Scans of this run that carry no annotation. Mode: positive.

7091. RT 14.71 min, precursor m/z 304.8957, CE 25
m/z|Relative intensity
90.978|1.00
164.922|0.03
223.064|0.02
230.796|0.03
236.909|0.07
252.109|0.02
255.207|0.03
277.251|0.03
287.164|0.03

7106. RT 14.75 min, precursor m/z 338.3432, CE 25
m/z|Relative intensity
83.086|0.20
88.113|0.19
90.978|0.13
95.086|0.15
97.102|0.22
111.118|0.17
135.118|0.17
149.133|0.12
303.306|0.22
321.314|0.17
336.033|0.12
338.342|1.00

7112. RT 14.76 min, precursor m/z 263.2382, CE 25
m/z|Relative intensity
80.949|0.13
81.071|0.20
83.086|0.07
93.071|0.07
95.086|0.22
105.071|0.08
107.087|0.06
109.102|0.18
119.087|0.08
121.102|0.15
123.118|0.14
133.102|0.18
135.118|0.09
147.118|0.11
149.133|0.07
161.133|0.12
163.149|0.07
164.922|0.12
179.181|0.08
189.165|0.07
245.228|0.54
263.237|1.00

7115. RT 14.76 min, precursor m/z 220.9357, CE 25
m/z|Relative intensity
81.071|0.02
90.978|1.00
93.071|0.04
118.943|0.03
161.096|0.02
175.112|0.02
203.108|0.03
206.163|0.03
206.972|0.02

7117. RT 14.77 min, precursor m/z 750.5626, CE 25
m/z|Relative intensity
78.654|0.04
84.366|0.04
88.113|1.00
118.877|0.04
231.639|0.06
313.922|0.05

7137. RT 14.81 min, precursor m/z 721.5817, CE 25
m/z|Relative intensity
118.931|0.02
179.834|0.02
382.074|0.03
397.276|1.00
397.334|0.06
495.762|0.03
721.581|0.94

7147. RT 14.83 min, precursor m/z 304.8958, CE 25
m/z|Relative intensity
76.951|0.02
80.949|0.04
90.978|1.00
110.924|0.03
111.117|0.04
236.907|0.07

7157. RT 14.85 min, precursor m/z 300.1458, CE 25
m/z|Relative intensity
75.035|0.01
89.061|0.02
97.102|0.01
106.879|0.01
133.087|0.01
165.866|0.01
235.807|0.01
264.241|0.01
278.943|0.01
300.146|1.00

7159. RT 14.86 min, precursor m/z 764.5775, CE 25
m/z|Relative intensity
102.129|1.00
130.855|0.03
132.955|0.02
313.688|0.03
379.464|0.03
723.751|0.03

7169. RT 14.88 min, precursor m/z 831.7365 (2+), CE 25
m/z|Relative intensity
76.615|0.01
85.899|0.01
92.413|0.03
92.828|0.01
130.161|0.01
145.662|0.01
207.925|0.01
440.747|0.01
552.507|0.04
553.512|0.04
573.484|0.02
574.491|0.07
575.495|0.06
831.735|1.00
1038.775|0.02
1553.176|0.01

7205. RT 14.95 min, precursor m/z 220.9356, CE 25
m/z|Relative intensity
90.978|1.00
93.071|0.03
95.086|0.03
118.944|0.03
119.086|0.02
136.954|0.03
147.118|0.02
168.008|0.02
175.075|0.02
175.112|0.03
178.976|0.04
203.109|0.02
203.145|0.02
203.180|0.03
206.164|0.03

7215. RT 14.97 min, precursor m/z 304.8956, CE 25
m/z|Relative intensity
80.948|0.04
90.870|0.02
90.978|1.00
108.966|0.03
110.915|0.03
111.118|0.04
150.068|0.02
154.808|0.03
228.846|0.05
236.908|0.08
287.205|0.03

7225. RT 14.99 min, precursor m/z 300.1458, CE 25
m/z|Relative intensity
75.038|0.01
81.071|0.01
83.086|0.01
89.061|0.02
105.915|0.01
133.086|0.01
139.982|0.01
265.181|0.01
300.146|1.00

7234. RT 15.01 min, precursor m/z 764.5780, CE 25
m/z|Relative intensity
102.129|1.00
168.007|0.02
677.436|0.02

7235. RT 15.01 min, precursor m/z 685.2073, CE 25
m/z|Relative intensity
91.058|0.25
167.057|0.19
221.084|0.09
225.043|0.20
239.096|0.34
240.097|0.19
285.009|0.13
299.062|0.23
300.063|0.09
341.018|0.08
355.071|0.33
356.071|0.59
359.029|0.91
360.031|1.00
383.314|0.59
411.350|0.63
418.999|0.09
429.090|0.47
430.090|0.74
480.310|0.09
579.540|0.42
593.016|0.08

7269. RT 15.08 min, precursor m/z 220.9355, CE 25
m/z|Relative intensity
90.978|1.00
107.976|0.03
133.101|0.04
136.954|0.03
161.133|0.04
175.112|0.03
179.107|0.03
193.088|0.03
203.108|0.04

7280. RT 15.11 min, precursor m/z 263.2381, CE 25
m/z|Relative intensity
80.949|0.20
81.071|0.22
83.086|0.07
93.070|0.07
95.086|0.27
105.071|0.08
107.086|0.10
109.102|0.24
119.087|0.08
121.102|0.13
123.118|0.14
133.102|0.15
135.118|0.10
137.134|0.07
147.118|0.16
149.133|0.15
161.133|0.12
163.149|0.06
164.921|0.09
175.149|0.10
245.228|0.66
263.237|1.00

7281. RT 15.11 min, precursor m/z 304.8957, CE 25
m/z|Relative intensity
80.949|0.05
83.952|0.03
90.978|1.00
168.017|0.03
228.852|0.05
236.909|0.07

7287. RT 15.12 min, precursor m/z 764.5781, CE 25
m/z|Relative intensity
102.129|1.00
210.202|0.02
229.046|0.04
297.900|0.02
749.178|0.02

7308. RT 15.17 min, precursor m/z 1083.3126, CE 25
m/z|Relative intensity
144.874|1.00
397.372|0.92
521.185|0.76
765.017|0.83

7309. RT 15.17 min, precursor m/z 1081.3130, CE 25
m/z|Relative intensity
144.866|0.85
526.575|0.86
869.440|1.00
877.068|0.87

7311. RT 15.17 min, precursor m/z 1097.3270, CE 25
m/z|Relative intensity
173.006|1.00
201.089|0.92
220.974|0.81
266.919|0.73
326.405|0.71
482.944|0.77

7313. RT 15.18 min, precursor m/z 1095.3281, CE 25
m/z|Relative intensity
101.107|0.50
124.987|0.54
180.198|0.58
211.000|0.60
228.094|1.00
304.053|0.54
806.796|0.69
942.492|0.71
1090.425|0.74

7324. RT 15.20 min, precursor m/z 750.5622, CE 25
m/z|Relative intensity
88.113|1.00
89.919|0.02
110.920|0.04
123.117|0.03
125.842|0.02
142.920|0.03
451.377|0.06
453.395|0.06
477.395|0.08
575.499|0.05

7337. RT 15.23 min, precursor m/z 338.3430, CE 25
m/z|Relative intensity
81.071|0.12
83.087|0.17
88.112|0.12
95.086|0.14
97.102|0.25
110.925|0.10
111.118|0.24
135.118|0.10
303.303|0.22
321.318|0.28
338.342|1.00

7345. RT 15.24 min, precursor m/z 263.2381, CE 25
m/z|Relative intensity
80.949|0.16
81.071|0.20
83.087|0.07
93.070|0.07
95.086|0.25
107.087|0.10
109.102|0.21
119.086|0.08
121.102|0.14
123.118|0.17
133.102|0.13
135.118|0.11
147.118|0.11
149.133|0.07
161.134|0.13
163.149|0.07
165.165|0.07
175.149|0.10
189.165|0.06
228.842|0.09
245.228|0.70
263.237|1.00

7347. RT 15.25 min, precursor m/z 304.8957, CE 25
m/z|Relative intensity
80.949|0.04
90.978|1.00
197.002|0.03
236.909|0.07

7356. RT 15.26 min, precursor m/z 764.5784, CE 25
m/z|Relative intensity
102.129|1.00
146.116|0.02
167.094|0.02
229.251|0.04
300.068|0.02
528.969|0.02
557.330|0.02

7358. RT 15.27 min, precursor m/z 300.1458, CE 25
m/z|Relative intensity
75.034|0.01
80.948|0.01
89.060|0.02
97.102|0.01
106.066|0.01
133.087|0.02
178.217|0.01
218.865|0.01
222.799|0.01
230.983|0.01
250.014|0.01
286.326|0.01
300.146|1.00

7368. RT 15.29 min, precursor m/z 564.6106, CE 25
m/z|Relative intensity
76.927|0.01
89.061|0.02
102.139|0.01
133.087|0.04
141.147|0.01
213.114|0.01
229.284|0.01
284.297|0.02
312.327|0.03
344.037|0.02
523.568|0.02
564.610|1.00

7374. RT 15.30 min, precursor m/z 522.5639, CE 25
m/z|Relative intensity
130.635|0.01
298.312|0.01
522.563|1.00

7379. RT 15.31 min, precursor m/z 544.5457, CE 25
m/z|Relative intensity
90.978|0.04
144.874|0.03
162.044|0.03
228.089|0.07
262.924|0.03
295.935|0.03
297.234|0.04
313.163|0.03
355.287|0.03
544.545|1.00

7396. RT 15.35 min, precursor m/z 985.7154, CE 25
m/z|Relative intensity
88.113|0.01
229.034|0.01
229.056|0.01
230.840|0.01
291.233|0.07
329.248|0.01
331.225|0.02
347.259|0.04
655.498|0.02
677.344|0.01
677.478|0.25
985.714|1.00

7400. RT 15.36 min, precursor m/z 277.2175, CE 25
m/z|Relative intensity
81.071|0.10
93.070|0.07
95.086|0.10
109.102|0.08
119.086|0.14
121.102|0.10
133.102|0.17
135.118|0.11
147.118|0.08
149.134|0.06
161.134|0.05
164.922|0.05
165.092|0.12
175.149|0.05
179.143|0.05
231.212|0.27
241.197|0.08
248.941|0.05
249.223|0.13
259.207|0.19
265.791|0.05
277.217|1.00

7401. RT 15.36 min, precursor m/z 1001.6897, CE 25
m/z|Relative intensity
82.961|0.04
102.129|0.09
166.097|0.05
226.961|0.05
226.985|0.13
444.333|0.05
699.578|0.06
1001.693|1.00

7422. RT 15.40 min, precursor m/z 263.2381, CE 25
m/z|Relative intensity
79.055|0.06
80.949|0.11
81.071|0.19
83.087|0.08
93.071|0.08
95.086|0.29
107.086|0.09
109.102|0.22
119.086|0.10
121.102|0.16
123.118|0.11
133.102|0.13
135.118|0.12
137.133|0.05
147.118|0.15
149.134|0.12
161.134|0.12
163.149|0.09
175.149|0.09
189.165|0.08
245.227|0.62
263.237|1.00

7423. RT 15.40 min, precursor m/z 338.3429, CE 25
m/z|Relative intensity
81.071|0.11
83.087|0.15
95.087|0.20
97.102|0.25
110.922|0.12
111.118|0.20
114.093|0.11
121.103|0.12
123.118|0.14
135.118|0.15
149.133|0.11
156.140|0.11
303.305|0.31
321.318|0.36
338.342|1.00

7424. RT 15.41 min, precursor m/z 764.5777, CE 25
m/z|Relative intensity
102.129|1.00
228.849|0.03

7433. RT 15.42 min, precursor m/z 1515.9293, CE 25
m/z|Relative intensity
81.071|0.02
99.933|0.03
168.434|0.03
278.941|0.04
300.924|0.03
461.208|0.06
597.199|0.22
599.506|0.10
600.510|0.04
619.180|0.13
797.472|0.06
877.443|0.06
899.422|1.00
917.441|0.04
1213.733|0.08
1235.682|0.11
1515.931|0.55

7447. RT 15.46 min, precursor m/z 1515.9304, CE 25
m/z|Relative intensity
99.933|0.04
168.433|0.02
278.940|0.05
300.923|0.04
461.205|0.08
597.198|0.24
599.506|0.03
619.180|0.19
620.190|0.02
797.477|0.06
877.439|0.05
899.421|1.00
900.423|0.29
917.424|0.03
1213.705|0.08
1214.696|0.03
1235.687|0.10
1236.680|0.04
1515.933|0.40

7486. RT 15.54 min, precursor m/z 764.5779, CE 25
m/z|Relative intensity
81.071|0.02
95.086|0.04
102.129|1.00
155.145|0.03
465.393|0.07
467.413|0.11
491.413|0.10
575.508|0.10
577.512|0.02
603.531|0.03

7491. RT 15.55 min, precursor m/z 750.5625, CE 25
m/z|Relative intensity
83.870|0.02
88.113|1.00
182.855|0.02
499.766|0.03
738.110|0.03
746.366|0.02
750.566|0.05

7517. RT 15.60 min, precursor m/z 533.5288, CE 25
m/z|Relative intensity
133.376|0.01
533.528|1.00

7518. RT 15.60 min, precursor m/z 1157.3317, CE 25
m/z|Relative intensity
76.706|0.25
76.779|0.19
82.160|0.20
87.643|0.23
94.190|0.22
100.962|0.21
102.683|0.24
216.411|0.23
220.596|0.21
301.554|1.00
607.299|0.20
835.605|0.24

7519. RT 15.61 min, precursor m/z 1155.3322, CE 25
m/z|Relative intensity
94.930|0.75
131.953|0.77
144.875|0.81
188.015|0.71
642.030|1.00
776.700|0.98
857.577|0.93

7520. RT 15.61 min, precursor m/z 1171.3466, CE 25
m/z|Relative intensity
93.530|0.52
228.490|1.00
301.524|0.57
301.558|0.64
847.705|0.56

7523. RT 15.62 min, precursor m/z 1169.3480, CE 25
m/z|Relative intensity
110.926|0.95
132.973|0.80
136.983|0.77
197.196|0.85
491.020|0.93
708.396|0.95
1042.252|1.00
1159.786|0.98

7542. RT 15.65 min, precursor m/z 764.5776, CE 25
m/z|Relative intensity
98.255|0.02
102.129|1.00
301.522|0.03
301.558|0.06

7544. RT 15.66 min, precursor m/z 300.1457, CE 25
m/z|Relative intensity
75.034|0.02
75.038|0.01
89.060|0.02
100.059|0.01
109.102|0.02
123.960|0.01
129.881|0.01
133.087|0.02
225.974|0.01
265.182|0.01
300.145|1.00

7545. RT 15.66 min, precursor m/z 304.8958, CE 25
m/z|Relative intensity
80.949|0.05
82.946|0.04
90.978|1.00
111.118|0.07
144.881|0.03
164.921|0.04
229.847|0.06
236.908|0.06
258.932|0.03

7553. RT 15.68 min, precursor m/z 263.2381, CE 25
m/z|Relative intensity
80.949|0.13
81.071|0.20
83.087|0.09
93.071|0.10
95.086|0.21
107.087|0.08
109.102|0.22
119.087|0.11
121.102|0.11
123.118|0.11
133.103|0.16
135.118|0.08
147.118|0.16
149.134|0.08
161.134|0.11
163.150|0.10
175.149|0.10
178.957|0.06
245.157|0.07
245.228|0.63
245.254|0.06
263.238|1.00

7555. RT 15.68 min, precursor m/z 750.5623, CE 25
m/z|Relative intensity
88.113|1.00
102.128|0.02
228.152|0.06
347.790|0.02
355.358|0.03

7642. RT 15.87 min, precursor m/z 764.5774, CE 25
m/z|Relative intensity
102.129|1.00
185.189|0.02
198.826|0.02

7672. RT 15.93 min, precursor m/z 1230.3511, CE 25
m/z|Relative intensity
104.838|0.31
180.938|0.38
227.163|1.00
301.536|0.72
399.599|0.32

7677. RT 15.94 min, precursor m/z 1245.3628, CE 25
m/z|Relative intensity
111.012|0.32
138.399|0.26
223.093|0.25
301.552|1.00

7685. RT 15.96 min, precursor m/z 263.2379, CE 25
m/z|Relative intensity
80.949|0.10
81.071|0.16
93.071|0.08
95.086|0.21
107.086|0.08
109.102|0.18
119.086|0.07
121.102|0.09
123.118|0.11
133.102|0.12
135.117|0.09
147.117|0.07
149.133|0.09
161.133|0.11
163.149|0.07
165.164|0.06
175.148|0.05
189.165|0.05
226.937|0.12
245.201|0.06
245.227|0.50
263.237|1.00

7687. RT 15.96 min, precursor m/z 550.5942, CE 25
m/z|Relative intensity
137.642|0.01
298.312|0.01
550.594|1.00

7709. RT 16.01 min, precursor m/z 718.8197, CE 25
m/z|Relative intensity
79.872|0.01
718.819|1.00

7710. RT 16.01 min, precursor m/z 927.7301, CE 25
m/z|Relative intensity
446.405|0.04
461.362|0.06
487.376|0.03
505.350|0.04
625.494|0.04
647.504|0.05
656.505|0.04
671.525|0.06
727.588|0.04
740.596|0.03
769.601|0.18
771.614|0.19
773.279|0.04
781.634|0.09
782.650|0.04
785.596|0.07
824.217|0.03
827.643|0.16
858.761|0.04
859.764|0.18
881.722|0.17
927.734|1.00

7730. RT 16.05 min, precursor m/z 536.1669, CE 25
m/z|Relative intensity
91.058|0.04
149.045|0.09
167.056|0.28
221.085|0.03
223.065|0.06
225.045|0.03
239.097|0.10
281.052|0.10
299.063|1.00
344.977|0.12
359.029|0.14
415.038|0.28
503.107|0.09

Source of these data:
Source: Mus musculus
Mass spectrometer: Thermo Q Exactive Plus Orbitrap
Study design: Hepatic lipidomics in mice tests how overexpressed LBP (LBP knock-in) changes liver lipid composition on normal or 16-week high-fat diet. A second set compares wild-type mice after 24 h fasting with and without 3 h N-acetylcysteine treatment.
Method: positive mode, reversed phase C18
Time: 16 weeks
Genotype: wild type
Treatment: normal diet
Material: liver
Title: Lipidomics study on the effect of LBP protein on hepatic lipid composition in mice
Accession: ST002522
